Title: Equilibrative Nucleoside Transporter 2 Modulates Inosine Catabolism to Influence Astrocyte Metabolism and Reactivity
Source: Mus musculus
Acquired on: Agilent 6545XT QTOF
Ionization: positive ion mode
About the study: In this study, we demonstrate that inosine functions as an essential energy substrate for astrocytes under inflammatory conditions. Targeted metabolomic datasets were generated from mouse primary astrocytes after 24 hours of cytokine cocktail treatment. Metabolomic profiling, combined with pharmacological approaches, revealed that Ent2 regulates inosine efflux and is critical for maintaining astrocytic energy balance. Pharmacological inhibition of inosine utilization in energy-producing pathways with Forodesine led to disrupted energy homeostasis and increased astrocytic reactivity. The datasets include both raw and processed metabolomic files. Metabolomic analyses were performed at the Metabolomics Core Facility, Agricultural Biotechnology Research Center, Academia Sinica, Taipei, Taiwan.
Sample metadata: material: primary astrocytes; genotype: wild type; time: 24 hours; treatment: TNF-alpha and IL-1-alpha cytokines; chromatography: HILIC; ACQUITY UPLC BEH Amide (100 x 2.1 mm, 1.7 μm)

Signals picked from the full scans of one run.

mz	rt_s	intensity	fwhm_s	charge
355.117	139	1.1e3	10	-
303.184	139	1.0e3	10	-
219.043	139	8.0e2	6	-
182.080	140	5.8e2	26	-
215.138	140	4.1e2	4	-
154.133	140	6.9e2	10	-
325.166	140	3.3e2	3	-
199.982	140	2.9e2	5	-
100.040	141	1.4e3	5	-
240.077	141	1.3e3	5	-
306.049	141	1.1e3	5	-
213.032	141	9.2e2	4	-
228.097	141	7.9e2	5	-
98.006	141	7.6e2	5	-
222.084	141	7.5e2	5	-
162.021	141	6.1e2	4	-
307.044	141	5.5e2	10	-
113.115	141	4.8e2	18	-
173.037	141	3.8e2	4	-
196.169	141	3.7e2	18	-
129.066	141	3.2e2	3	-
206.090	141	3.0e2	2	-
276.179	141	2.6e2	5	-
168.011	141	9.9e2	4	-
291.070	141	8.3e2	12	-
395.089	141	8.0e2	9	-
250.079	141	7.5e2	4	-
101.071	141	7.5e2	4	-
251.982	141	5.3e2	41	-
157.169	141	4.8e2	40	-
112.076	141	4.3e2	22	-
126.001	141	4.3e2	4	-
233.058	141	3.9e2	4	-
83.085	141	3.5e2	12	-
188.037	141	3.5e2	4	-
112.095	141	3.4e2	4	-
386.083	142	9.9e2	9	-
102.000	142	6.2e2	6	-
322.023	142	6.0e2	5	-
137.097	142	5.5e2	27	-
324.006	142	4.5e2	5	-
222.113	142	4.4e2	23	-
216.080	142	4.0e2	5	-
204.116	142	1.4e3	4	-
247.056	142	5.5e2	4	-
129.102	142	4.8e2	18	-
173.073	142	4.3e2	3	-
356.136	142	3.3e2	2	-
89.042	142	3.1e2	3	-
127.086	143	1.4e3	4	-
128.016	143	1.1e3	5	-
223.020	143	7.8e2	4	-
183.086	143	4.4e2	6	-
169.133	143	3.6e2	3	-
158.050	143	3.1e2	2	-
90.055	143	9.4e2	4	-
113.060	143	9.3e2	44	-
159.059	143	6.6e2	4	-
95.024	143	4.1e2	7	-
156.139	143	3.8e2	16	-
393.286	143	3.0e2	10	-
176.065	143	2.7e2	4	-
202.106	144	8.9e2	5	-
266.074	144	4.6e2	10	-
116.071	144	3.1e2	10	-
337.142	144	2.9e2	4	-
78.984	144	2.7e2	4	-
223.976	144	9.2e2	23	-
155.107	144	3.5e2	13	-
131.070	144	3.1e2	3	-
142.122	144	2.9e2	3	-
109.076	145	7.0e2	19	-
184.097	145	4.3e2	4	-
90.110	145	4.0e2	16	-
105.954	145	3.5e2	4	-
100.076	145	8.6e2	6	-
160.901	145	5.3e2	10	-
118.122	145	4.7e2	13	-
124.025	145	4.0e2	15	-
156.148	145	2.4e2	6	-
144.927	146	1.1e3	9	-
269.161	146	4.7e2	4	-
130.086	146	3.0e2	6	-
143.027	146	6.7e2	2	-
248.069	146	4.1e2	2	-
269.055	146	3.0e2	2	-
156.029	147	5.3e2	5	-
209.053	147	7.7e2	4	-
237.194	147	3.2e2	28	-
162.014	148	5.6e2	2	-
233.059	148	2.7e2	2	-
204.225	148	6.5e2	16	-
229.063	148	3.0e2	6	-
198.197	149	8.4e2	18	-
142.142	149	4.2e2	17	-
166.086	149	2.7e2	4	-
77.038	149	9.3e2	13	-
107.049	149	8.6e2	5	-
128.070	149	6.3e2	20	-
275.979	149	5.3e2	10	-
